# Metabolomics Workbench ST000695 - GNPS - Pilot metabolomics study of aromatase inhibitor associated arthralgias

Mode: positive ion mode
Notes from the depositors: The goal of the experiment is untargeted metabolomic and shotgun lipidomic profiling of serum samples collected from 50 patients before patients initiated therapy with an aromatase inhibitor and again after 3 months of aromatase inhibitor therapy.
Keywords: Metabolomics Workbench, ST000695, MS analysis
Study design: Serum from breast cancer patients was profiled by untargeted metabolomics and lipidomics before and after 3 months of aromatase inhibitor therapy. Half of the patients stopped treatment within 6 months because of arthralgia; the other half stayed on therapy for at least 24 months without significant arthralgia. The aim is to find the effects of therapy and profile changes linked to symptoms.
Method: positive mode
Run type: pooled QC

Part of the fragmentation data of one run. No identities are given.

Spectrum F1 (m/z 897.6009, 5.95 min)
mz RelativeIntensity
703.5723 100.0
184.0728 19.7
897.5988 16.8

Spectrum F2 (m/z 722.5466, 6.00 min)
mz RelativeIntensity
722.5488 100.0
520.5073 7.2
502.4967 6.4
693.0150 5.7
184.0728 2.7
703.5761 2.5
682.4529 2.4
462.7971 1.8
280.2631 1.2
693.5063 0.9
581.4883 0.5

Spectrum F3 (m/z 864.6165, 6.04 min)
mz RelativeIntensity
806.5701 100.0
864.6232 19.4
184.0732 10.7

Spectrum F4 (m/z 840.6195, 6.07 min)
mz RelativeIntensity
782.5689 100.0
840.6176 19.5
184.0735 11.1

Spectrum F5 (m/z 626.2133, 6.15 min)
mz RelativeIntensity
281.0516 100.0
626.2163 99.7
355.0715 70.5
371.1018 65.3
297.0835 42.7
445.1206 37.9
429.0901 35.4
519.1393 33.0
223.0641 27.1
341.0184 23.3
369.1236 16.4
267.0008 16.3
299.0630 13.2
207.0329 9.3
503.1067 8.8
313.1145 7.6
609.1912 6.4
591.5008 6.2

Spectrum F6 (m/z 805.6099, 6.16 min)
mz RelativeIntensity
805.6161 100.0
184.0732 41.0
746.4790 35.4
622.4891 25.6
782.5683 16.1
600.5117 5.9
621.4863 5.7
745.4670 4.8
645.4857 3.3
146.9803 3.1
787.6075 2.6
769.4697 2.1
802.9892 1.9

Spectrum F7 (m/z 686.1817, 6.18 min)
mz RelativeIntensity
686.1810 100.0
355.0678 64.2
371.1011 34.1
281.0513 19.5
429.0891 12.9
297.0832 11.2
223.0635 9.8
266.9977 5.6
341.0194 4.9
373.0798 4.0
299.0627 3.1
669.1590 2.8
207.0318 2.6

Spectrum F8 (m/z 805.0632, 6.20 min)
mz RelativeIntensity
184.0732 100.0
783.5714 69.3
784.5771 48.4
782.5652 34.9
745.4806 25.3
621.4891 21.4
785.5941 19.0
785.5615 15.8
786.5851 14.8
746.4704 11.4
185.0755 11.1
622.4936 9.3
782.5933 7.8
746.5621 5.9

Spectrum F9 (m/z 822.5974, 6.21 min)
mz RelativeIntensity
822.5975 100.0
764.5600 47.0
184.0734 23.3
806.5650 13.5

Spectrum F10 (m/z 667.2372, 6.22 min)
mz RelativeIntensity
59.0626 100.0
650.3030 34.5
59.0884 4.6

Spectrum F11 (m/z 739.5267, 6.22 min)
mz RelativeIntensity
680.4997 100.0
556.5032 82.4
598.4857 18.4
59.0631 9.7
516.5121 5.9

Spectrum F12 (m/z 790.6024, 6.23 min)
mz RelativeIntensity
732.5516 100.0
184.0731 27.6
369.3488 4.4

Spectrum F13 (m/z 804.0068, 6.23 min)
mz RelativeIntensity
783.5729 100.0
782.5672 99.0
184.0736 59.3
784.5760 39.1
621.4833 5.4
185.0756 5.4
745.4869 4.1

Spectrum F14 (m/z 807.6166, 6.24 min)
mz RelativeIntensity
184.0730 100.0
185.0759 38.7
804.9769 15.6
125.0004 6.3

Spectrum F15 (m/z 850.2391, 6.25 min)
mz RelativeIntensity
355.0694 100.0
371.0998 62.5
445.1192 44.9
815.2166 37.5
429.0874 31.6
281.0519 19.8
341.0171 19.2
184.0724 10.7
808.5701 10.3
266.9974 10.2
503.1052 10.2
297.0851 7.8
223.0680 6.6
806.5612 6.4
519.1289 5.5
792.5878 4.9
299.0582 4.4

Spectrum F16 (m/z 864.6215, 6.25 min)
mz RelativeIntensity
806.5687 100.0
864.6193 15.0
184.0734 10.4

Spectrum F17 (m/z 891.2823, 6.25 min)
mz RelativeIntensity
833.5886 100.0
832.5799 30.5
891.2697 22.2
806.5884 12.1
184.0726 10.9

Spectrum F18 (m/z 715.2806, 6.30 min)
mz RelativeIntensity
574.4881 100.0
184.0721 60.3
600.5199 18.4
573.4927 14.1
227.1234 6.4
573.4703 5.1

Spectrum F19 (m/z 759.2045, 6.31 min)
mz RelativeIntensity
184.0728 100.0
185.0758 21.9
125.0001 8.0
757.1327 7.0

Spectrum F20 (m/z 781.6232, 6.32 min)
mz RelativeIntensity
184.0728 100.0
758.5663 49.2
722.4750 44.6
598.4849 33.7
759.5727 25.6
760.5730 19.0
761.5780 16.4
721.4722 10.4
597.4813 10.3
762.5791 8.8
621.4825 8.5
576.5048 8.1
185.0761 7.6
745.4708 6.6
146.9815 5.1

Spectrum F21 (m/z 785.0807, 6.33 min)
mz RelativeIntensity
184.0732 100.0
185.0763 26.3
186.0773 11.1

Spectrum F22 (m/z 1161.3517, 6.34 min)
mz RelativeIntensity
782.5641 100.0
758.5660 69.4
783.5679 11.5
759.5728 10.9
806.5691 9.2
184.0730 8.9
780.5480 6.6
781.5502 5.5

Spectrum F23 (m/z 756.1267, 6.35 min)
mz RelativeIntensity
184.0725 100.0
734.5723 5.0
185.0749 4.0

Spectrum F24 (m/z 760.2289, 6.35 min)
mz RelativeIntensity
184.0727 100.0
185.0759 37.8
186.0773 11.9
124.9998 5.2
758.1301 4.0

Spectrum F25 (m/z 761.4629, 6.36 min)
mz RelativeIntensity
184.0734 100.0
185.0763 42.0
186.0776 30.4
759.1292 5.0

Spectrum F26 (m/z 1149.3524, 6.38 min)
mz RelativeIntensity
758.5685 100.0
782.5675 49.9
759.5701 14.6
184.0731 7.5
783.5714 5.8
780.5479 5.4
781.5515 5.2
1149.3392 4.1

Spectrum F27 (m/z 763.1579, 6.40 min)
mz RelativeIntensity
184.0729 100.0
186.0773 58.1
185.0759 39.6
187.0809 9.9
188.0819 7.9
749.6031 5.5
125.0002 5.5

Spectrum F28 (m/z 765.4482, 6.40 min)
mz RelativeIntensity
624.5026 100.0
580.5341 62.2
579.5313 44.7
623.5015 7.7

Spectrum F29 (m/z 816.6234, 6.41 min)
mz RelativeIntensity
758.5681 100.0
816.6183 17.2
184.0732 14.6
808.5789 5.5

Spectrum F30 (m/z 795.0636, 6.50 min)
mz RelativeIntensity
579.5340 100.0
786.5891 32.3
784.5824 29.3
785.5875 28.3
184.0730 23.0
787.5920 21.2
778.5576 12.4
780.5491 8.0
782.5735 6.5
758.5719 6.4
759.5703 5.9
788.6015 5.7
781.5601 5.0
795.0616 4.5
783.5737 4.3

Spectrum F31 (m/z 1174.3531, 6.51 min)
mz RelativeIntensity
784.5835 100.0
806.5632 45.1
758.5649 43.2
746.5663 30.9
782.5688 30.8
808.5805 21.7
1174.3466 20.6
780.5515 20.3
785.5851 16.3
759.5668 16.0
184.0734 13.8
747.5757 8.8
781.5510 7.3
783.5745 6.0
807.5677 6.0
809.5745 5.2
760.5784 4.6
786.5867 4.2

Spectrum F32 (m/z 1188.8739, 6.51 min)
mz RelativeIntensity
784.5827 100.0
785.5865 55.9
808.5823 47.9
809.5872 27.0
184.0730 10.8
1188.8571 7.2
786.5891 6.7
758.5687 5.2
759.5692 4.8

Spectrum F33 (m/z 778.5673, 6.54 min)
mz RelativeIntensity
778.5689 100.0
637.5175 19.9
184.0738 18.3
758.5701 10.8
579.5358 5.5
731.6006 2.7
772.5825 2.6

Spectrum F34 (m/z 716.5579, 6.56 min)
mz RelativeIntensity
716.5494 100.0
575.5015 69.5
184.0727 19.6

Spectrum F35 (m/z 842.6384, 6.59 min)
mz RelativeIntensity
784.5820 100.0
842.6352 14.4
184.0731 11.3

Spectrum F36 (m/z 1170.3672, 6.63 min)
mz RelativeIntensity
784.5807 100.0
772.5826 37.1
808.5835 32.9
731.6050 26.3
785.5856 25.3
766.5742 18.9
184.0730 15.1
732.6086 11.8
767.5718 9.4
773.5843 9.4
786.5896 9.0
809.5812 9.0
758.5709 8.8
759.5690 6.3
797.5829 6.1
796.5834 4.7
806.5693 4.6
798.5922 4.1

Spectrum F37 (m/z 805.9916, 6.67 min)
mz RelativeIntensity
784.5851 100.0
184.0731 48.7
785.5864 30.1
747.4904 6.1
786.5911 6.1
623.5046 5.1

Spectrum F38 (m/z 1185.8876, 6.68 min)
mz RelativeIntensity
784.5845 100.0
768.5872 62.3
785.5872 56.4
742.5736 48.1
810.6008 47.9
769.5923 31.6
811.6019 27.3
743.5768 23.0
184.0726 22.9
818.6031 18.7
786.5869 17.7
792.5898 16.3
767.5795 15.3
734.5790 13.2
758.5710 12.6
766.5817 10.1
735.5698 9.0
796.5815 8.8

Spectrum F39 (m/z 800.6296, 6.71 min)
mz RelativeIntensity
742.5718 100.0
184.0726 20.6
772.5825 6.6
773.5848 5.6

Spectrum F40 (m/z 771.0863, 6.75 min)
mz RelativeIntensity
184.0731 100.0
762.5901 33.8
760.5816 32.1
761.5886 31.8
185.0761 25.4
763.5892 24.1
186.0769 12.2
764.5969 6.6

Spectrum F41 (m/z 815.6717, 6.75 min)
mz RelativeIntensity
757.6192 100.0
184.0738 76.9
756.5064 20.1
632.5203 8.4
797.6449 5.0
186.0754 4.9
798.5407 4.9
785.6086 4.8
185.0767 4.2

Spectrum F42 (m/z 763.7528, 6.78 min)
mz RelativeIntensity
184.0731 100.0
185.0761 42.9
186.0773 30.7
761.1407 5.4

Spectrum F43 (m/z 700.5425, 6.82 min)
mz RelativeIntensity
337.2733 100.0
364.2601 43.1
559.5062 28.2
593.1542 7.7
460.2820 6.0

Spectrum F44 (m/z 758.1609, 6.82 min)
mz RelativeIntensity
184.0732 100.0

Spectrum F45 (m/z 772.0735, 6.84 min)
mz RelativeIntensity
184.0731 100.0
760.5809 52.3
761.5862 35.7
772.0726 9.6
185.0754 9.1
723.4924 7.3
724.4996 6.9
599.4990 6.0
762.5873 4.8

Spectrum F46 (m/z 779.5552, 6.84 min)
mz RelativeIntensity
779.5610 100.0
760.5792 33.0
184.0739 11.5
504.3410 8.5
478.3276 7.8
720.5219 6.0
761.5930 5.8
651.4390 4.4
596.5424 3.2
720.5516 2.9
739.4564 2.7
638.5367 2.4
762.5697 2.2
577.5150 2.1
491.2963 1.4
666.2775 1.4

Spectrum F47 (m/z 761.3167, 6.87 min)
mz RelativeIntensity
184.0734 100.0
185.0766 34.0
759.1429 10.2
125.0005 6.2

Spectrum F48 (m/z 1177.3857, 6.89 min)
mz RelativeIntensity
760.5797 100.0
834.5971 37.1
761.5833 23.9
810.5999 19.7
786.5951 12.9
782.5600 12.1
184.0735 11.5
784.5854 11.2
811.6078 10.2
783.5780 8.8
762.5867 6.4
758.5698 6.2
835.5970 6.1
833.5740 5.2
808.5837 4.5

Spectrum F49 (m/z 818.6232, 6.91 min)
mz RelativeIntensity
810.5994 100.0
760.5831 55.6
184.0735 34.7

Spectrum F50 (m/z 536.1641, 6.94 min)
mz RelativeIntensity
281.0511 100.0
536.1655 53.7
503.1071 34.9
415.0359 28.4
519.1393 27.0
326.9665 16.7
341.0179 12.2
147.0656 12.1
299.0615 10.7
221.0838 6.8
149.0443 4.6

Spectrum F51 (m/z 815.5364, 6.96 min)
mz RelativeIntensity
810.6011 100.0
786.5951 91.6
184.0723 66.9
186.0776 22.5
185.0775 19.1
787.5989 14.0
811.6104 12.9
502.3267 10.1
757.6006 6.0
788.6031 5.0
187.0793 4.6

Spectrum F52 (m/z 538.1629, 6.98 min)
mz RelativeIntensity
538.1653 100.0
283.0492 50.7
505.1054 41.1
281.0510 36.8
521.1370 31.5
417.0351 24.0
282.0523 17.5
328.9621 11.2
343.0159 8.3
147.0648 7.8
301.0615 5.9
299.0623 4.3
326.9638 4.0
416.0362 3.8
327.9663 3.7
221.0842 3.4
223.0819 3.4
415.0361 3.0

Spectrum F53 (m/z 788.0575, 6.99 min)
mz RelativeIntensity
184.0725 100.0
185.0757 32.1
124.9999 7.0
785.0698 5.9

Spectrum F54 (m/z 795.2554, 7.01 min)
mz RelativeIntensity
786.5960 100.0
787.6004 23.4
184.0730 17.4

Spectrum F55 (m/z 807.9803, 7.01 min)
mz RelativeIntensity
787.6017 100.0
786.5989 98.4
184.0731 47.4
788.6028 20.0

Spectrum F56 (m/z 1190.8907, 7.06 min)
mz RelativeIntensity
786.5971 100.0
808.5760 42.0
787.6011 27.4
810.5979 26.4
1190.8818 25.5
809.5829 22.1
774.5994 8.6
184.0727 8.0
775.6010 4.0

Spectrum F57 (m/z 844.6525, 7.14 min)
mz RelativeIntensity
786.6010 100.0
844.6519 16.5
184.0738 10.5

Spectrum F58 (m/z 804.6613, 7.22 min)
mz RelativeIntensity
746.6042 100.0
804.6581 16.5
184.0733 14.1
253.0892 12.4

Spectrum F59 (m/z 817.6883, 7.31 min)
mz RelativeIntensity
759.6357 100.0
817.6801 44.6
184.0735 28.2
759.5707 10.2
758.5213 5.6

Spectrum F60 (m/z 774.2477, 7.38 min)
mz RelativeIntensity
184.0722 100.0
774.2517 62.0
355.0690 24.9
371.1005 24.8
185.0748 15.7
445.1180 14.2
429.0888 10.1
731.4943 10.1
341.0164 7.7
281.0496 4.9
577.1273 4.2
667.1736 4.2
186.0755 4.2

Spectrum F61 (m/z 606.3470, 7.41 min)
mz RelativeIntensity
279.1144 100.0
336.1803 89.2
280.1175 84.7
335.1776 65.1
272.2088 39.5
223.0513 36.0
550.2548 30.2
271.2057 30.1
494.1899 17.4
224.0545 17.2
215.1426 13.5
297.1247 13.5
216.1451 12.2
298.1281 11.6
343.0858 11.5
241.0621 10.3
344.0880 10.3
493.1857 6.9

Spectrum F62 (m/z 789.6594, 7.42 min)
mz RelativeIntensity
184.0725 100.0
185.0757 40.9
787.0815 11.6
124.9998 5.7

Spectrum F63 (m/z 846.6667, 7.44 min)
mz RelativeIntensity
788.6121 100.0
184.0730 12.4

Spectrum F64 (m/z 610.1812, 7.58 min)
mz RelativeIntensity
355.0701 100.0
610.1821 97.1
281.0515 20.3
221.0845 19.1
266.9995 16.8
400.9850 12.1
415.0366 9.1
577.1225 4.9
489.0528 4.6
575.5029 4.1

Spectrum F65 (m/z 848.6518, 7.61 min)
mz RelativeIntensity
848.6510 100.0
184.0727 14.2
790.6183 11.3
789.6134 1.4

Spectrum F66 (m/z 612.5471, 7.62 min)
mz RelativeIntensity
357.0677 100.0
355.0693 55.3
356.0697 36.5
221.0835 17.8
402.9819 14.2
281.0507 14.1
283.0481 13.9
266.9983 13.4
268.9957 13.1
223.0813 9.5
417.0332 9.4
579.1221 8.5
577.5084 7.3
282.0507 7.1
222.0840 6.4
491.0516 6.1
267.9979 5.4
73.0479 4.3

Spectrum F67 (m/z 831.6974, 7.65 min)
mz RelativeIntensity
831.6891 100.0
773.6484 52.2
184.0720 23.6

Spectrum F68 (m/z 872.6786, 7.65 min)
mz RelativeIntensity
814.6302 100.0
184.0714 12.0

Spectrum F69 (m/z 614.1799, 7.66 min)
mz RelativeIntensity
614.1805 100.0
357.0674 19.9
359.0642 13.8
358.0700 9.2
356.0672 4.8
283.0493 4.5
268.9991 3.2
355.0659 2.9
402.9817 2.6
221.0845 2.5
404.9789 2.4
223.0805 2.3
493.0554 2.1
222.0860 1.8
403.9826 1.6
581.1215 1.6
285.0427 1.5
266.9972 1.5

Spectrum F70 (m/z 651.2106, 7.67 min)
mz RelativeIntensity
59.0630 100.0
651.2072 87.0

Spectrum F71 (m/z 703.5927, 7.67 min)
mz RelativeIntensity
184.0735 100.0
495.2668 89.5
551.3262 60.7
439.2049 58.0
607.3860 46.0
383.1455 22.8
429.3705 18.0
663.4508 17.4
59.0619 8.1
445.3754 6.5
685.5686 4.8

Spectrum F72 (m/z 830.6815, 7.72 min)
mz RelativeIntensity
830.6787 100.0
772.6179 49.4
184.0721 17.0
668.6462 8.0
663.4459 5.7
812.6803 4.5
650.6293 2.5

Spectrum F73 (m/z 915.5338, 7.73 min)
mz RelativeIntensity
721.5043 100.0
253.0881 29.6
195.0345 10.4
857.4771 7.4
915.5283 7.0
855.5912 4.4

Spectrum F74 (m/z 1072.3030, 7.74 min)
mz RelativeIntensity
1072.3002 100.0
355.0679 16.4
371.1001 15.1
429.0872 13.3
445.1201 11.6
1037.2605 8.6
503.1096 5.8
341.0169 4.5
281.0520 3.7
519.1389 3.2
664.4680 1.4
799.1662 1.3
725.1671 1.2
223.0696 1.0
266.9972 0.9
577.1193 0.9
577.1407 0.8
297.0825 0.8
